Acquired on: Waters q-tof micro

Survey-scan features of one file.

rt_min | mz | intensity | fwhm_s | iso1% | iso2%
2.27 | 416.374 | 2.9e3 | 3 | - | -
2.27 | 147.066 | 2.3e3 | 3 | - | -
2.27 | 101.060 | 2.0e3 | 3 | - | -
2.27 | 410.274 | 1.9e3 | 2 | - | -
2.28 | 259.191 | 3.1e3 | 3 | - | -
2.30 | 1027.589 | 2.4e3 | 3 | 71 | -
2.31 | 748.558 | 1.7e3 | 2 | - | -
2.34 | 622.444 | 2.4e3 | 3 | - | -
2.37 | 648.459 | 1.7e3 | 4 | 32 | -
2.39 | 298.311 | 2.3e3 | 3 | 22 | -
2.39 | 723.531 | 2.2e3 | 1 | 37 | -
2.40 | 722.536 | 5.0e3 | 4 | 55 | 16
2.41 | 494.363 | 3.3e3 | 2 | 33 | -
2.45 | 934.641 | 4.2e3 | 3 | 61 | -
2.45 | 939.594 | 2.1e3 | 3 | - | -
2.46 | 958.577 | 1.6e3 | 2 | - | -
2.47 | 746.534 | 2.5e3 | 5 | - | -
2.48 | 798.561 | 4.1e3 | 3 | - | -
2.50 | 368.426 | 5.6e3 | 3 | 28 | -
2.50 | 799.569 | 1.8e3 | 4 | 51 | -
2.51 | 824.581 | 1.4e3 | 3 | 63 | -
2.51 | 770.531 | 1.4e3 | 3 | 63 | -
2.52 | 734.535 | 2.8e3 | 3 | 51 | -
2.56 | 401.341 | 4.5e3 | 6 | 37 | -
2.56 | 439.297 | 1.7e3 | 2 | - | -
2.59 | 774.565 | 4.7e3 | 5 | 51 | 28
2.62 | 822.482 | 6.1e3 | 3 | 52 | 23
2.62 | 402.347 | 1.5e3 | 2 | - | -
2.65 | 748.549 | 5.3e3 | 4 | 42 | -
2.67 | 775.565 | 1.4e3 | 5 | - | -
2.68 | 736.547 | 3.2e3 | 3 | - | -
2.69 | 750.561 | 2.4e3 | 3 | - | -
2.70 | 312.326 | 2.2e3 | 3 | 32 | -
2.70 | 268.264 | 2.0e3 | 3 | 27 | -
2.70 | 184.172 | 1.4e3 | 2 | - | -
2.70 | 303.306 | 9.4e3 | 3 | 30 | 4
2.70 | 254.249 | 2.6e3 | 2 | - | -
2.70 | 212.202 | 2.0e3 | 3 | - | -
2.70 | 226.217 | 1.7e3 | 3 | - | -
2.70 | 184.169 | 1.4e3 | 2 | - | -
2.71 | 282.279 | 1.9e3 | 3 | 30 | -
2.71 | 198.186 | 1.7e3 | 2 | - | -
2.71 | 240.233 | 2.9e3 | 3 | - | -
2.71 | 376.302 | 1.6e3 | 3 | - | -
2.71 | 734.535 | 1.7e3 | 3 | - | -
2.72 | 456.438 | 2.4e3 | 2 | - | -
2.73 | 800.575 | 1.5e3 | 2 | - | -
2.74 | 762.567 | 3.7e3 | 1 | 52 | 16
2.74 | 750.550 | 1.3e3 | 2 | - | -
2.75 | 441.297 | 1.6e3 | 6 | 33 | -
2.77 | 736.581 | 1.3e3 | 2 | 43 | -
2.79 | 777.583 | 1.4e3 | 4 | - | -
2.82 | 748.550 | 8.8e3 | 10 | 47 | -
2.83 | 750.562 | 4.3e3 | 7 | - | -
2.84 | 762.584 | 1.4e3 | 1 | - | -
2.84 | 751.568 | 2.4e3 | 2 | - | -
2.84 | 798.565 | 1.6e3 | 2 | - | -
2.87 | 647.511 | 2.2e3 | 2 | - | -
2.87 | 775.568 | 1.6e3 | 5 | - | -
2.88 | 722.536 | 2.6e3 | 3 | 53 | -
2.90 | 722.525 | 1.8e3 | 2 | - | -
2.93 | 673.527 | 3.8e3 | 2 | - | -
2.93 | 684.495 | 1.8e3 | 3 | 42 | -
2.94 | 736.587 | 1.8e3 | 2 | 38 | -
2.94 | 674.526 | 1.7e3 | 2 | 28 | -
2.94 | 676.491 | 1.1e4 | 4 | 41 | -
2.94 | 775.582 | 1.6e3 | 2 | - | -
2.96 | 622.476 | 1.8e3 | 2 | 38 | -
2.96 | 746.534 | 2.6e3 | 4 | - | -
2.96 | 775.561 | 2.0e3 | 3 | - | -
2.97 | 102.128 | 2.5e3 | 41 | - | -
2.98 | 772.548 | 4.7e3 | 3 | 55 | -
2.98 | 788.521 | 1.6e3 | 2 | - | -
2.99 | 852.555 | 3.1e3 | 2 | - | -
3.00 | 853.554 | 1.6e3 | 3 | - | -
3.00 | 566.454 | 1.9e3 | 3 | - | -
3.02 | 775.557 | 1.3e3 | 1 | - | -
3.02 | 597.500 | 1.4e3 | 2 | - | -
3.03 | 726.506 | 3.6e3 | 6 | 48 | -
3.03 | 753.527 | 1.5e3 | 4 | - | -
3.03 | 702.508 | 1.0e4 | 8 | 40 | 11
3.03 | 383.331 | 3.2e3 | 3 | 29 | -
3.03 | 727.500 | 1.5e3 | 2 | - | -
3.04 | 798.562 | 5.6e3 | 3 | 48 | -
3.04 | 814.546 | 1.8e3 | 2 | - | -
3.04 | 597.487 | 1.5e3 | 2 | 41 | -
3.04 | 814.533 | 2.1e3 | 3 | 46 | -
3.04 | 727.519 | 1.9e3 | 1 | - | -
3.04 | 736.547 | 1.5e3 | 2 | - | -
3.06 | 727.511 | 1.6e3 | 3 | - | -
3.07 | 774.564 | 7.3e3 | 5 | 51 | -
3.08 | 768.575 | 1.6e3 | 3 | 43 | -
3.09 | 750.564 | 6.2e3 | 3 | - | -
3.10 | 772.548 | 1.9e3 | 2 | - | -
3.11 | 800.578 | 2.0e3 | 5 | 46 | -
3.11 | 722.530 | 3.0e3 | 3 | 49 | -
3.11 | 736.523 | 2.4e3 | 2 | - | -
3.13 | 708.552 | 1.6e3 | 3 | 26 | -
3.14 | 339.291 | 2.1e3 | 2 | - | -
3.15 | 385.275 | 1.4e3 | 4 | - | -
3.15 | 734.544 | 1.8e3 | 1 | - | -
3.16 | 752.523 | 6.7e3 | 5 | 44 | -
3.16 | 780.540 | 1.5e3 | 1 | - | -
3.16 | 883.543 | 1.4e3 | 2 | - | -
3.17 | 573.487 | 1.5e3 | 6 | - | -
3.17 | 829.557 | 3.4e3 | 4 | 29 | -
3.18 | 623.504 | 3.6e3 | 7 | - | -
3.18 | 828.554 | 6.7e3 | 4 | - | -
3.19 | 854.569 | 2.5e3 | 3 | 54 | 29
3.19 | 624.506 | 1.7e3 | 6 | 32 | -
3.20 | 661.527 | 3.5e3 | 3 | 42 | 11
3.20 | 748.546 | 2.3e3 | 6 | - | -
3.20 | 800.519 | 1.6e3 | 2 | 45 | -
3.21 | 753.517 | 1.7e3 | 2 | - | -
3.21 | 724.548 | 6.9e3 | 3 | 41 | -
3.21 | 883.533 | 1.7e3 | 5 | - | -
3.21 | 804.560 | 1.4e3 | 2 | - | -
3.21 | 679.472 | 1.5e3 | 4 | - | -
3.22 | 802.539 | 2.7e3 | 2 | - | -
3.22 | 708.541 | 1.7e3 | 1 | - | -
3.22 | 900.546 | 1.5e3 | 2 | 69 | -
3.22 | 900.559 | 2.0e3 | 3 | - | -
3.23 | 792.576 | 9.8e3 | 3 | 45 | -
3.23 | 664.492 | 3.5e3 | 3 | 39 | -
3.23 | 708.556 | 2.1e3 | 1 | 40 | -
3.23 | 802.528 | 1.4e3 | 1 | - | -
3.23 | 469.365 | 4.4e3 | 3 | - | -
3.24 | 430.378 | 5.0e3 | 3 | 26 | -
3.24 | 794.584 | 1.5e3 | 3 | - | -
3.24 | 429.373 | 8.0e3 | 3 | - | -
3.25 | 470.368 | 1.7e3 | 3 | 23 | -
3.26 | 623.499 | 1.6e3 | 4 | - | -
3.26 | 747.534 | 1.7e3 | 4 | - | -
3.27 | 658.480 | 3.7e3 | 3 | 28 | -
3.27 | 720.570 | 1.4e3 | 3 | - | -
3.27 | 687.545 | 2.5e3 | 4 | 51 | -
3.27 | 690.507 | 3.9e3 | 5 | - | -
3.27 | 746.533 | 3.1e3 | 3 | - | -
3.27 | 732.548 | 1.8e3 | 2 | 40 | -
3.28 | 719.572 | 2.8e3 | 3 | - | -
3.28 | 828.542 | 1.4e3 | 1 | - | -
3.28 | 818.587 | 2.6e3 | 4 | 68 | -
3.28 | 184.075 | 1.4e3 | 2 | - | -
3.28 | 691.507 | 1.4e3 | 3 | - | -
3.29 | 700.490 | 5.9e3 | 5 | - | -
3.29 | 750.509 | 2.1e3 | 3 | - | -
3.29 | 801.648 | 1.9e3 | 2 | - | -
3.30 | 339.289 | 1.8e3 | 4 | - | -
3.31 | 701.496 | 3.0e3 | 5 | - | -
3.31 | 776.518 | 2.2e3 | 3 | - | -
3.31 | 712.526 | 6.5e3 | 3 | 45 | -
3.32 | 662.511 | 8.0e3 | 3 | 36 | 11
3.32 | 826.552 | 1.5e3 | 1 | - | -
3.32 | 738.543 | 2.1e3 | 1 | - | -
3.33 | 663.513 | 3.1e3 | 3 | 28 | -
3.34 | 706.537 | 1.8e3 | 3 | - | -
3.35 | 726.507 | 3.0e3 | 4 | - | -
3.35 | 764.615 | 1.5e3 | 3 | 38 | -
3.36 | 366.373 | 6.9e3 | 2 | 29 | -
3.36 | 788.520 | 3.2e3 | 2 | 43 | -
3.36 | 496.337 | 2.1e3 | 2 | 36 | -
3.36 | 772.546 | 6.4e3 | 3 | 53 | -
3.36 | 748.539 | 2.9e3 | 2 | - | -
3.36 | 687.530 | 1.6e3 | 2 | - | -
3.36 | 104.107 | 1.5e3 | 2 | - | -
3.37 | 690.500 | 2.1e3 | 3 | - | -
3.37 | 749.556 | 1.7e3 | 2 | - | -
3.37 | 766.538 | 1.6e3 | 4 | - | -
3.37 | 727.516 | 1.4e3 | 2 | - | -
3.38 | 340.357 | 3.9e3 | 3 | 27 | -
3.38 | 748.546 | 1.8e3 | 1 | - | -
3.39 | 792.494 | 3.4e3 | 4 | - | -
3.40 | 776.520 | 6.7e3 | 3 | - | -
3.40 | 892.526 | 4.6e3 | 3 | 51 | 64
3.40 | 800.522 | 4.5e3 | 3 | 50 | 27
3.40 | 801.649 | 3.4e3 | 3 | - | -
3.40 | 876.553 | 9.4e3 | 2 | 58 | 20
3.40 | 816.493 | 2.4e3 | 3 | 50 | -
3.40 | 774.554 | 2.2e3 | 6 | - | -
3.40 | 339.287 | 2.1e3 | 2 | - | -
3.40 | 802.597 | 2.9e3 | 3 | 66 | -
3.40 | 802.630 | 1.4e3 | 2 | - | -
3.41 | 717.545 | 6.7e3 | 3 | 42 | 14
3.41 | 724.485 | 2.1e3 | 4 | 46 | -
3.41 | 204.086 | 1.4e3 | 3 | - | -
3.41 | 777.581 | 6.6e3 | 3 | - | -
3.41 | 807.558 | 3.5e3 | 2 | - | -
3.41 | 623.506 | 2.7e3 | 3 | 55 | -
3.41 | 883.537 | 1.6e3 | 2 | 38 | 39
3.41 | 757.545 | 1.4e3 | 5 | - | -
3.42 | 902.567 | 4.0e3 | 3 | 60 | 16
3.42 | 623.499 | 2.2e3 | 3 | - | -
3.42 | 766.533 | 1.8e3 | 2 | - | -
3.42 | 758.569 | 1.7e3 | 3 | - | -
3.42 | 337.274 | 1.6e3 | 3 | - | -
3.42 | 862.605 | 1.6e3 | 2 | - | -
3.42 | 736.545 | 1.6e3 | 2 | - | -
3.42 | 662.512 | 4.1e3 | 3 | - | -
3.42 | 798.561 | 2.6e3 | 6 | 48 | -
3.42 | 738.506 | 1.5e3 | 2 | - | -
